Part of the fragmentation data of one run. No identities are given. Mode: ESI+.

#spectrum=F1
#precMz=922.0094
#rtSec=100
m/z	Rel. Int.
164.9237	10
331.0016	8
435.4910	11
514.9324	8
518.6578	6
640.1870	7
644.0438	9
663.8292	6
695.9210	7
701.0127	7
719.0443	9
740.7726	10
826.8707	7
922.0137	100
$$$$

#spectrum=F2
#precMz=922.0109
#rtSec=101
m/z	Rel. Int.
167.0144	11
298.0956	11
301.1484	10
302.1480	9
585.0292	7
605.0390	13
608.8145	11
632.4427	13
738.9278	9
754.0020	12
761.0592	8
786.9225	10
825.2590	10
922.0019	100
$$$$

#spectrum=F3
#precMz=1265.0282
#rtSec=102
m/z	Rel. Int.
198.8646	9
255.0815	15
270.1322	13
319.1134	9
413.2503	14
569.5025	11
596.0242	14
618.8427	11
644.0110	100
645.0057	12
674.8854	9
691.8578	9
817.3672	7
1045.3934	8
$$$$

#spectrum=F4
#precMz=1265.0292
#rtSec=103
m/z	Rel. Int.
309.1513	14
515.6910	16
596.3138	12
643.8037	6
644.0096	100
645.0092	5
645.0981	15
739.7967	6
801.8318	8
866.9316	7
932.4368	7
1008.3356	7
1093.0267	8
1204.5740	9
$$$$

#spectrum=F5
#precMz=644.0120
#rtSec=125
m/z	Rel. Int.
243.9391	12
265.1507	11
268.9357	13
300.9865	12
311.0399	13
415.9614	10
455.9894	17
490.8745	11
543.0219	13
582.0191	25
601.9977	27
602.0411	15
637.9730	19
644.0179	100
$$$$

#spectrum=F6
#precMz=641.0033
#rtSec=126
m/z	Rel. Int.
107.0302	11
154.0462	10
275.0750	11
305.8614	12
325.0741	13
335.7938	18
377.1359	11
468.1314	12
517.9950	17
524.2366	19
540.0270	10
562.0132	20
602.0324	100
603.0175	28
$$$$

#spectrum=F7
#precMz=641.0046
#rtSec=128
m/z	Rel. Int.
113.1058	25
177.0623	24
287.9350	21
331.1554	30
331.2144	21
411.0804	25
507.8964	30
540.0309	25
561.9845	20
582.0440	23
597.9379	22
602.0208	100
603.0119	22
637.9623	25
$$$$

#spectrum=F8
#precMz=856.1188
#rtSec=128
m/z	Rel. Int.
236.1155	13
253.1024	20
261.1448	15
305.0895	17
330.1522	10
391.0857	11
407.0527	14
594.9755	12
644.0055	100
645.0879	11
657.6935	16
705.9728	16
774.7771	13
823.2472	15
$$$$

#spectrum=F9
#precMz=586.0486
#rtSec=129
m/z	Rel. Int.
289.9876	13
295.0478	9
309.9380	9
311.9549	8
393.0024	11
413.9850	10
417.0927	12
455.9881	9
469.1577	10
479.0207	13
493.9969	10
550.0460	9
558.0089	100
586.0487	19
$$$$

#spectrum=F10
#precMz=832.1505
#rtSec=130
m/z	Rel. Int.
192.8426	10
209.0893	11
211.1293	100
215.0305	10
354.0195	11
364.9681	11
420.8059	10
444.1528	12
469.9932	10
644.0068	14
646.0200	12
697.5272	12
817.2142	18
830.0263	11
$$$$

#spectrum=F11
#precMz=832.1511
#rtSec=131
m/z	Rel. Int.
208.0999	7
211.1290	100
212.1265	11
232.9203	7
243.1105	7
252.0286	7
377.0196	6
415.0288	10
480.0807	7
523.8922	9
571.0974	7
644.0024	22
673.6570	7
691.8956	6
$$$$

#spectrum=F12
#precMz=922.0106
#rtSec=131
m/z	Rel. Int.
276.9128	12
301.1425	10
305.1390	12
452.9962	9
468.8358	11
481.1497	15
619.9673	15
622.0343	12
706.1519	14
706.9860	9
816.9711	10
855.0874	8
862.7193	10
922.0043	100
$$$$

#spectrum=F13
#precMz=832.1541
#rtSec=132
m/z	Rel. Int.
192.0615	7
209.1195	6
211.1310	100
212.1357	14
358.9070	7
359.0338	7
510.0711	9
541.8889	5
559.0970	6
601.3655	7
622.0452	7
644.0109	21
693.1761	5
705.9853	6
$$$$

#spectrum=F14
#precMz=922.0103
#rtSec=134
m/z	Rel. Int.
227.1200	25
297.1846	10
303.1362	8
434.1690	10
503.9897	16
538.0175	11
574.9974	9
578.1821	9
645.0126	8
653.1100	8
683.8785	13
789.9955	8
809.9395	11
922.0100	100
$$$$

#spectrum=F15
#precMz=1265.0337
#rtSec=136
m/z	Rel. Int.
497.1515	17
584.0861	12
610.1325	17
643.7108	14
644.0155	100
645.0176	15
664.8632	16
743.7289	13
802.4262	19
928.5869	12
993.9341	15
1027.0425	17
1034.9227	11
1046.9835	14
$$$$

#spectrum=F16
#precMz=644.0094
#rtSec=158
m/z	Rel. Int.
127.0497	19
147.0339	19
173.0168	20
210.8592	18
256.1098	23
262.0292	16
307.0365	22
310.9381	20
518.0051	17
602.0164	100
602.9327	16
603.0166	15
619.9565	16
644.0129	66
$$$$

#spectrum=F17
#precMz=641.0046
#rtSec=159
m/z	Rel. Int.
124.0742	31
128.0385	34
219.0934	26
244.1292	33
351.1021	34
375.0546	26
519.9955	23
538.0032	30
555.0142	23
568.4899	36
579.7373	25
601.9419	25
602.0182	100
641.0010	34
$$$$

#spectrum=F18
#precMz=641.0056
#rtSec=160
m/z	Rel. Int.
244.1285	10
286.9935	12
298.9838	13
357.1122	10
437.9802	12
450.6951	10
455.9899	12
496.8722	13
517.9963	12
520.1779	10
540.0132	11
581.8875	11
602.0205	100
603.0193	31
$$$$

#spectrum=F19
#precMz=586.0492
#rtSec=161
m/z	Rel. Int.
102.0891	17
164.9626	19
201.1161	16
305.1481	17
311.9603	18
323.1510	14
341.1377	17
351.9778	21
411.9774	16
455.9887	16
476.0012	30
558.0201	100
559.0190	15
586.0509	33
$$$$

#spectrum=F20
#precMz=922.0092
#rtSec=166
m/z	Rel. Int.
249.1065	11
251.1692	9
255.1268	10
307.1109	12
355.1695	12
448.0740	13
461.5480	11
485.8596	10
537.5215	11
578.2674	9
644.0105	15
706.9859	10
874.0125	11
922.0086	100
$$$$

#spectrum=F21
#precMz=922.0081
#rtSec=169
m/z	Rel. Int.
303.1186	23
305.1360	23
398.0871	14
458.9760	13
462.8623	13
472.2333	14
509.0670	16
577.4425	15
622.0266	22
623.0476	19
623.1200	14
644.0114	13
826.9933	14
922.0113	100
$$$$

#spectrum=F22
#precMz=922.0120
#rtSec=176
m/z	Rel. Int.
281.1317	16
302.9282	12
305.1421	12
340.0947	15
403.1805	12
439.2411	13
523.2075	17
526.9486	13
634.1602	13
644.0115	32
695.7046	17
727.0304	17
919.2106	14
922.0078	100
$$$$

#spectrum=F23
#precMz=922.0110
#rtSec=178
m/z	Rel. Int.
174.0103	16
249.1487	14
302.0862	18
316.2170	14
468.7239	17
485.1892	16
522.0706	14
534.9731	19
582.9863	17
587.2646	15
622.0383	20
655.2557	14
831.0776	15
922.0112	100
$$$$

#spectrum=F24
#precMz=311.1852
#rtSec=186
m/z	Rel. Int.
104.8964	17
117.0709	14
161.1299	10
170.0715	22
188.1456	10
204.8400	10
207.1376	10
217.1633	12
221.0283	10
228.2272	9
235.0833	9
260.8257	9
309.1583	11
311.1808	100
$$$$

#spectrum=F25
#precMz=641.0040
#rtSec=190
m/z	Rel. Int.
153.1281	10
273.0669	10
288.8180	8
297.1671	10
334.0567	8
352.8576	9
416.9952	9
472.0779	10
477.9927	9
485.1587	10
582.0076	9
602.0242	100
638.1899	8
638.2523	14
$$$$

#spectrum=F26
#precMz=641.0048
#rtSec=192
m/z	Rel. Int.
191.1065	16
225.9683	28
263.1277	17
277.0951	14
313.9760	17
460.0672	14
523.0620	14
535.0518	16
547.1658	20
602.0327	100
603.0244	14
623.0535	15
623.6528	18
641.0035	31
$$$$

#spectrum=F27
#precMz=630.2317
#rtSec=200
m/z	Rel. Int.
105.0731	5
130.0502	15
145.0642	26
177.0332	100
181.0593	7
185.1325	8
195.0453	12
199.0727	36
229.1241	14
231.0422	12
256.0933	16
274.0997	11
288.0612	11
306.0804	19
$$$$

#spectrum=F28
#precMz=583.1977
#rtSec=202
m/z	Rel. Int.
96.0475	22
113.0576	21
136.0408	100
145.0531	19
165.0631	20
174.0954	17
184.0822	17
211.0716	86
287.0033	20
307.1224	18
395.0131	20
455.9958	26
501.0208	18
558.0145	39
$$$$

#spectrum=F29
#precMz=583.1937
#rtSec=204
m/z	Rel. Int.
112.0539	17
113.0080	16
136.0419	90
140.0134	34
155.0894	15
186.0243	13
189.1295	16
204.9716	13
211.0709	100
243.0505	20
244.0326	13
422.0892	14
441.0574	18
558.0072	42
$$$$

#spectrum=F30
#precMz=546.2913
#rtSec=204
m/z	Rel. Int.
150.0439	11
174.0828	18
201.1302	11
216.0741	12
269.1521	12
284.1881	17
302.1996	100
303.1974	12
307.1496	10
341.1011	12
361.1763	10
485.2435	11
544.2083	10
546.2852	10
$$$$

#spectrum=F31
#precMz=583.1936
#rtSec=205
m/z	Rel. Int.
103.9700	19
108.0447	77
126.0396	21
131.1554	19
136.0398	100
147.0877	20
147.1182	19
149.0992	20
165.0636	28
177.1329	25
193.0586	28
211.0698	98
474.1501	24
558.0203	86
$$$$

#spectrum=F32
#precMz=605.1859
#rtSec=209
m/z	Rel. Int.
100.9505	12
277.0532	10
289.1141	12
325.1596	10
331.2117	10
345.0895	11
347.0938	65
348.0938	21
474.2371	19
482.0239	12
503.0175	11
567.2429	11
591.3448	11
605.1783	100
$$$$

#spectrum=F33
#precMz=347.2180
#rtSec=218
m/z	Rel. Int.
113.0657	8
151.0815	7
155.1072	12
164.0396	6
169.0914	8
173.0966	7
200.1278	100
201.1344	12
207.0201	7
233.0954	7
245.0244	7
246.1324	9
268.2226	6
301.0761	8
$$$$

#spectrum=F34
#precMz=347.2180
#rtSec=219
m/z	Rel. Int.
95.0975	7
123.0796	6
141.1110	5
145.0990	6
155.1071	12
187.0978	6
194.1124	5
200.1292	100
201.1084	8
201.1312	13
215.0963	6
240.0860	5
281.0210	5
345.1685	5
$$$$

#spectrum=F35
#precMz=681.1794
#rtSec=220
m/z	Rel. Int.
119.0490	8
127.0812	8
147.0460	20
163.0393	100
164.0422	10
175.0420	29
259.0966	9
307.1057	9
355.0544	8
410.0444	8
490.0772	8
508.2992	9
522.2053	9
622.0352	9
$$$$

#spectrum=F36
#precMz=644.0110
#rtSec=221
m/z	Rel. Int.
135.0776	14
136.0358	15
158.0727	15
264.1277	19
400.0901	15
428.0549	14
457.1562	14
484.9491	15
518.0068	18
562.0079	20
582.0078	15
602.0224	100
603.0379	19
644.0192	23
$$$$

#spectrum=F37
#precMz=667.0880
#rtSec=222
m/z	Rel. Int.
345.1310	15
347.1461	2
540.0052	6
622.0278	100
623.0287	13
624.0449	2
$$$$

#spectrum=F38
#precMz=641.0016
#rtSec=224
m/z	Rel. Int.
163.0326	22
232.0628	21
235.0595	17
243.1125	24
284.9803	18
293.0999	17
347.0984	19
373.1913	18
512.0995	16
543.1655	16
582.1279	16
585.2640	20
602.0245	100
641.0001	20
$$$$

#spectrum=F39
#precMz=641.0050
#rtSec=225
m/z	Rel. Int.
156.9869	10
237.0423	12
252.0749	13
281.1983	13
296.1454	11
352.0962	14
440.0964	11
471.0876	11
517.9931	13
538.0078	11
540.0135	11
602.0262	100
603.0347	20
622.0393	12
$$$$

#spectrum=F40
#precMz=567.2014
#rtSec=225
m/z	Rel. Int.
108.0470	11
112.0261	12
136.0395	100
137.0442	35
165.0664	18
166.0706	14
173.1325	13
183.1190	32
185.1353	15
211.0734	45
212.0737	19
229.1207	21
351.0788	12
385.0914	11
$$$$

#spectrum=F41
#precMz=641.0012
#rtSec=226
m/z	Rel. Int.
141.0573	12
167.0342	14
233.0009	11
248.0945	13
282.0742	13
287.1351	13
366.1367	14
375.1555	13
464.1903	14
472.0453	11
543.0859	13
602.0183	100
619.7768	12
641.0081	52
$$$$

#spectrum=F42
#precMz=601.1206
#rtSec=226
m/z	Rel. Int.
108.0398	15
125.0311	14
135.0861	13
136.0402	47
152.9987	28
153.0209	100
211.0760	34
221.0508	13
245.0338	15
281.0651	17
285.1465	14
303.0505	20
493.1682	14
599.2609	14
$$$$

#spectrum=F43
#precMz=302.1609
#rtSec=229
m/z	Rel. Int.
113.0966	10
123.0820	33
140.0979	13
150.0946	14
155.1128	19
168.0996	13
171.1014	13
198.8723	15
200.1307	100
201.1509	11
209.1001	13
224.1171	10
233.0861	12
237.1319	13
$$$$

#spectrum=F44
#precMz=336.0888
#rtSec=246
m/z	Rel. Int.
106.0779	28
138.0567	17
145.0539	16
153.0203	17
159.0864	21
193.0940	16
263.0558	40
264.0530	21
291.0531	29
292.0603	98
304.0627	34
320.0550	55
321.0612	100
329.1557	18
$$$$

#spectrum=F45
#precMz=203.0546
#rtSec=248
m/z	Rel. Int.
98.9623	12
105.9325	9
107.0808	7
109.0071	8
121.9778	8
125.0060	22
126.0098	13
127.1118	14
130.8871	9
131.0871	10
144.0454	9
185.0425	100
186.0492	68
187.0527	14
$$$$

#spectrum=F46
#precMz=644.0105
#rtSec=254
m/z	Rel. Int.
119.0816	19
201.1278	16
223.0349	19
268.9884	17
289.1458	20
297.1147	16
313.1508	23
318.1927	17
336.1597	16
373.9683	17
557.2444	18
602.0208	100
603.0225	29
620.9935	17
$$$$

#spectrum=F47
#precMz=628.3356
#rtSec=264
m/z	Rel. Int.
180.1123	16
186.1398	12
193.1626	13
211.0615	11
283.1030	11
302.1986	100
303.2065	11
307.2238	12
425.2027	13
473.1062	11
483.6926	11
604.0136	11
622.0246	11
625.0199	17
$$$$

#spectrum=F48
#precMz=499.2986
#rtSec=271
m/z	Rel. Int.
135.1162	76
151.1069	69
175.1508	71
210.1009	78
213.1241	64
214.1701	77
252.1332	66
263.2484	100
288.9395	81
332.2100	70
342.1799	82
437.3062	68
464.2889	71
467.3025	68
$$$$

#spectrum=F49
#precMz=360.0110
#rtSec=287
m/z	Rel. Int.
121.0638	12
124.9967	17
160.1107	12
162.1264	100
166.8637	12
172.9581	18
202.0443	11
269.8502	11
283.0956	17
292.0568	15
297.0446	15
300.0042	11
317.0843	13
319.0352	14
$$$$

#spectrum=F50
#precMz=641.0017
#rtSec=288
m/z	Rel. Int.
111.0811	12
209.1150	12
213.1033	11
324.9351	12
350.1896	13
375.7649	12
393.1239	13
458.4218	14
499.6721	17
521.9719	14
602.0144	100
603.0413	17
631.5347	18
640.9925	15
$$$$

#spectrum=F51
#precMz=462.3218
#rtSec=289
m/z	Rel. Int.
129.0682	5
177.9823	5
183.1157	5
189.0973	7
246.1933	10
273.1961	5
274.1667	6
300.1088	6
307.9692	5
357.2176	5
409.3133	7
418.2569	7
423.0678	6
462.3275	100
$$$$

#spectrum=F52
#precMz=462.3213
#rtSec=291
m/z	Rel. Int.
173.0647	10
180.0795	16
181.1120	11
190.0606	8
207.1406	10
209.1364	8
227.8035	8
291.1212	8
319.1401	13
324.2297	11
354.2391	7
391.2287	7
401.2730	8
462.3177	100
$$$$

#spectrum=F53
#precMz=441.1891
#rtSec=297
m/z	Rel. Int.
99.9849	11
106.0414	12
110.1057	24
135.0831	14
166.0673	12
209.1203	18
217.0897	13
232.0702	100
234.0712	13
239.0716	14
268.2189	13
269.0369	11
270.9759	14
441.1898	39
$$$$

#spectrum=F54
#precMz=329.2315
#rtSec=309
m/z	Rel. Int.
97.0654	10
151.1085	11
157.1022	18
173.1335	11
207.0336	16
211.1023	11
224.0433	12
227.9897	12
239.1176	15
244.0996	10
245.0975	11
251.7982	10
315.1806	11
329.2302	100
$$$$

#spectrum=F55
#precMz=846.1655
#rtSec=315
m/z	Rel. Int.
189.1721	12
222.1494	12
223.0205	12
225.1484	26
349.0231	12
349.1337	16
525.6486	16
559.7777	11
561.1450	21
582.7390	12
644.0007	100
712.1539	12
795.1268	12
827.8748	13
$$$$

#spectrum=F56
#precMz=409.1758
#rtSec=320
m/z	Rel. Int.
148.0314	7
151.0746	6
159.1222	7
175.0302	6
181.0837	6
182.9646	6
187.1449	6
199.0187	6
209.1171	19
210.1209	10
269.1610	6
322.0824	8
344.1264	6
409.1808	100
$$$$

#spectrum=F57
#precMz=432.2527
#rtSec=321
m/z	Rel. Int.
98.9833	23
135.1226	14
162.1048	12
169.0983	12
175.0136	56
219.0850	14
231.0837	20
245.0078	11
275.0677	14
324.9912	12
331.1307	100
345.1252	13
351.0862	14
387.1895	18
$$$$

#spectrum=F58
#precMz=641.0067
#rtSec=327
m/z	Rel. Int.
111.0461	27
145.1049	18
338.9920	21
345.0721	20
417.0262	20
437.1954	17
437.2397	20
438.1935	20
484.7859	18
495.2769	21
565.1957	18
581.2443	22
602.0154	100
603.0372	18
$$$$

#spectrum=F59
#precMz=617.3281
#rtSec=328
m/z	Rel. Int.
161.0920	21
173.1322	21
186.9644	24
191.0696	21
240.1787	79
241.1726	20
243.1711	20
393.9673	28
457.9788	21
478.0013	63
480.2635	22
493.2520	20
540.0137	100
558.0147	81
$$$$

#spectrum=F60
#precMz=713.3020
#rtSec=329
m/z	Rel. Int.
122.1023	17
187.0881	17
195.0675	22
207.0262	17
331.1137	18
352.8201	17
360.9409	21
475.2177	23
533.2124	17
653.2866	74
654.2863	24
655.2786	18
678.9926	17
713.3077	100
$$$$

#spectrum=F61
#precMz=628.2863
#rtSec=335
m/z	Rel. Int.
158.1138	22
181.0964	26
263.1437	21
307.1322	20
313.1360	21
337.1309	20
449.1937	20
479.6562	19
509.2484	24
567.2538	31
568.2562	24
595.2716	19
625.0437	24
628.2844	100
$$$$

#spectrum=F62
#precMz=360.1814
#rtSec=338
m/z	Rel. Int.
105.0292	13
115.9554	3
125.0773	4
142.0519	5
143.1444	3
149.0592	100
150.0624	6
161.0983	2
227.0591	3
295.8541	2
327.1946	2
353.0303	3
$$$$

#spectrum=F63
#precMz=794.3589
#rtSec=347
m/z	Rel. Int.
200.1433	21
203.1883	14
292.2108	14
412.2501	16
435.2479	14
551.3370	14
564.7275	15
642.8583	14
647.5681	15
674.3231	25
734.3076	25
734.3558	28
792.5127	15
794.3548	100
$$$$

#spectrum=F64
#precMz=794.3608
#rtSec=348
m/z	Rel. Int.
150.0632	15
292.2087	35
347.6519	18
449.6995	15
467.2945	14
498.2749	14
614.2993	15
674.3237	40
676.3261	14
734.2116	14
734.3292	19
735.3488	16
792.4796	15
794.3535	100
$$$$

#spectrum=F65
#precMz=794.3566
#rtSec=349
m/z	Rel. Int.
171.1229	16
263.2516	17
347.8920	17
389.1213	15
413.2658	17
455.6822	17
473.2021	18
494.2612	24
615.2877	22
674.3138	21
729.9445	17
734.3367	53
735.3569	22
794.3460	100
$$$$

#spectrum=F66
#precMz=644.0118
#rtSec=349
m/z	Rel. Int.
107.0900	4
176.1162	4
185.0449	5
197.0792	4
227.0490	4
261.1405	4
319.1860	5
321.1088	4
479.3540	4
479.3866	4
480.3437	6
641.2131	4
641.4076	100
642.4052	67
$$$$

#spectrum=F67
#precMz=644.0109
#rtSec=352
m/z	Rel. Int.
95.0896	5
185.0424	14
204.0858	5
237.1015	5
300.1510	5
464.2270	10
509.1898	11
510.1805	9
510.2248	6
554.2188	18
555.2165	13
641.2205	19
641.3965	100
642.4021	42
$$$$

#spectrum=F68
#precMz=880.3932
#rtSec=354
m/z	Rel. Int.
169.1023	8
209.1231	7
222.1289	7
379.2008	7
401.2374	8
406.1615	7
520.2549	13
552.5084	13
629.3735	9
760.3468	16
761.3340	8
820.3627	32
821.3549	11
880.3892	100
$$$$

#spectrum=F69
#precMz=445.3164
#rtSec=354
m/z	Rel. Int.
119.0860	11
124.9987	7
135.0887	9
149.0903	9
159.1145	10
173.0980	10
230.1606	11
233.1532	8
360.1731	11
379.2721	7
384.1848	12
386.1713	9
411.3098	8
445.3115	100
$$$$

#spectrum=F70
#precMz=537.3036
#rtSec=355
m/z	Rel. Int.
105.0727	17
148.0369	12
158.1125	10
177.0820	15
193.1303	10
231.1147	10
250.1882	10
306.0747	10
417.0233	10
431.1741	11
449.1994	22
475.2199	15
499.0850	12
537.3029	100
$$$$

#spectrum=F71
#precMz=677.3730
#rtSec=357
m/z	Rel. Int.
110.0141	8
121.0618	8
125.1226	8
173.1037	11
198.1335	8
236.1461	9
287.1372	9
470.2266	8
473.2195	9
515.3049	11
577.3693	9
671.1522	9
675.2802	8
677.3687	100
$$$$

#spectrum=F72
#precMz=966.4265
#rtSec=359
m/z	Rel. Int.
179.0800	8
193.1032	9
199.1074	11
202.1584	9
250.9779	8
313.2877	9
347.1882	8
405.2780	8
651.4024	8
666.3387	9
718.2210	8
906.4179	23
907.4294	17
966.4407	100
$$$$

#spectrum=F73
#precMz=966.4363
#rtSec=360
m/z	Rel. Int.
129.0584	8
131.9774	11
143.0866	15
211.1165	8
224.9625	10
245.1161	9
345.2445	10
405.2575	9
464.2905	17
547.3096	8
804.7772	8
843.8406	8
906.3991	28
966.4292	100
$$$$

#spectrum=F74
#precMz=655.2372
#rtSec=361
m/z	Rel. Int.
495.2056	22
533.2191	55
534.2416	17
551.2185	17
568.2234	70
577.2071	18
595.2313	34
596.2431	27
611.2447	39
612.2447	18
637.2376	17
638.2200	18
653.2319	18
655.2386	100
$$$$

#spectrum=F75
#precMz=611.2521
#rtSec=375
m/z	Rel. Int.
180.0798	9
398.1790	10
413.2573	10
465.1748	11
469.2211	10
489.2814	11
510.2228	9
551.2292	44
551.2719	11
552.2175	9
567.1935	10
567.2966	12
609.2694	32
611.2499	100
$$$$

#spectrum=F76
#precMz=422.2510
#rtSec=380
m/z	Rel. Int.
181.0849	21
209.1167	35
216.0736	22
250.1035	76
251.0899	40
310.1263	19
321.1401	31
362.2282	96
363.2308	22
365.1324	16
380.2435	26
381.2211	15
382.2247	30
422.2488	100
$$$$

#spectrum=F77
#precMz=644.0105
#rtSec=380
m/z	Rel. Int.
115.9623	18
365.1314	24
556.2239	31
565.2597	19
566.2507	32
567.2526	22
568.2717	31
602.0076	24
625.2112	21
625.2625	100
626.2694	39
641.2845	30
642.2758	43
644.0087	23
$$$$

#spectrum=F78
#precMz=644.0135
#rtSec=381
m/z	Rel. Int.
105.0576	22
493.1852	22
529.2099	27
556.2305	42
565.2408	25
567.2589	31
573.2075	58
605.2307	35
611.2413	37
622.0281	26
625.2634	100
626.2659	81
641.2595	29
644.0137	40
$$$$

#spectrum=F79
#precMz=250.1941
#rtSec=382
m/z	Rel. Int.
95.0505	15
109.0630	16
124.0875	9
147.1207	10
151.0729	20
151.1133	28
152.0834	12
165.0920	9
179.1068	100
180.1129	19
206.1194	14
207.1760	44
221.1542	44
222.1605	12
$$$$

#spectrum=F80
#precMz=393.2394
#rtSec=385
m/z	Rel. Int.
95.0843	21
154.9871	16
155.0107	100
155.0776	16
181.1011	16
241.0864	16
247.0003	14
264.0872	14
297.9973	18
298.1822	14
329.9588	19
333.2022	15
334.9462	21
359.1084	14
$$$$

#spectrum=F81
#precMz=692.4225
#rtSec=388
m/z	Rel. Int.
189.0877	8
194.0922	9
209.1156	11
241.1566	9
316.2294	8
331.9586	9
337.1040	11
353.1918	8
380.2346	30
451.1700	10
516.8662	12
579.3449	26
580.3448	8
692.4274	100
$$$$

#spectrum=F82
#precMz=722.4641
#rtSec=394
m/z	Rel. Int.
147.1269	23
176.0420	19
184.0421	17
184.0768	100
185.0800	20
223.1039	15
256.2618	15
305.1693	15
306.1411	15
361.2058	15
362.7955	16
385.1115	16
467.3376	16
523.1304	17
$$$$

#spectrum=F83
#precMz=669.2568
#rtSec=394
m/z	Rel. Int.
184.0762	21
269.9254	7
534.2269	6
540.0060	9
565.2507	15
566.2523	6
582.2444	18
591.2176	7
621.9668	7
622.0320	100
623.0486	15
651.2462	31
652.2480	16
667.4095	6
$$$$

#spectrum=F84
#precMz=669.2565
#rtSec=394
m/z	Rel. Int.
184.0757	20
451.2178	9
533.2058	12
537.2433	14
540.0062	11
565.2552	17
582.2482	18
583.2496	9
592.2317	10
622.0313	100
623.0392	12
625.2651	9
651.2458	20
652.2554	12
$$$$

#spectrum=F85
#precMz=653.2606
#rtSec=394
m/z	Rel. Int.
175.0153	15
217.1236	14
484.1407	14
575.2315	47
576.2146	13
594.2421	16
600.2430	16
603.2181	18
635.2475	38
636.2745	28
637.2536	17
650.4226	16
651.4139	14
653.2596	100
$$$$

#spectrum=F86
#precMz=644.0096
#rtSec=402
m/z	Rel. Int.
446.1662	47
475.1676	41
535.2333	43
551.1899	81
563.2106	40
569.2083	44
573.2043	67
581.2444	43
595.1901	85
596.2021	42
603.0395	45
608.2582	91
609.2640	49
641.2544	100
$$$$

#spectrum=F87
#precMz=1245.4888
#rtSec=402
m/z	Rel. Int.
605.2295	4
606.2456	2
623.2480	100
624.2489	34
625.2582	17
626.2656	4
$$$$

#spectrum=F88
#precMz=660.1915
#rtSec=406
m/z	Rel. Int.
227.1420	15
320.2410	13
495.0928	18
497.1267	13
526.1370	13
597.1646	63
598.1658	67
599.1645	100
600.1668	34
601.1755	27
628.1556	18
630.1491	12
643.1684	19
657.1847	14
$$$$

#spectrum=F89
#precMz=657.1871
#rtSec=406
m/z	Rel. Int.
520.2141	30
521.2222	21
523.1350	27
524.1177	27
595.1706	100
596.1180	17
596.1706	58
597.1694	60
598.1709	43
599.1602	58
626.1515	21
627.1542	17
654.2659	17
655.2166	22
$$$$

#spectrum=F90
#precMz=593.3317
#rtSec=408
m/z	Rel. Int.
123.1274	23
149.1097	13
177.1622	25
197.0906	17
205.1362	18
207.1377	17
208.1251	16
217.1714	22
245.1537	16
266.1289	15
297.0447	21
319.1493	16
361.1632	15
593.3301	100
$$$$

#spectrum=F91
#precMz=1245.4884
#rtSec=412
m/z	Rel. Int.
605.2422	14
606.2457	6
623.2522	100
624.2549	45
625.2598	10
$$$$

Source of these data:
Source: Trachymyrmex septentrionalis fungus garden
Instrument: maXis
This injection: material: fungus garden; method: reverse phase C18, ESI positive, maXis Q-TOF; latitude and longitude as deposited: 35.88 N, 78.76 W; extract: dichloromethane-methanol 2:1
Study: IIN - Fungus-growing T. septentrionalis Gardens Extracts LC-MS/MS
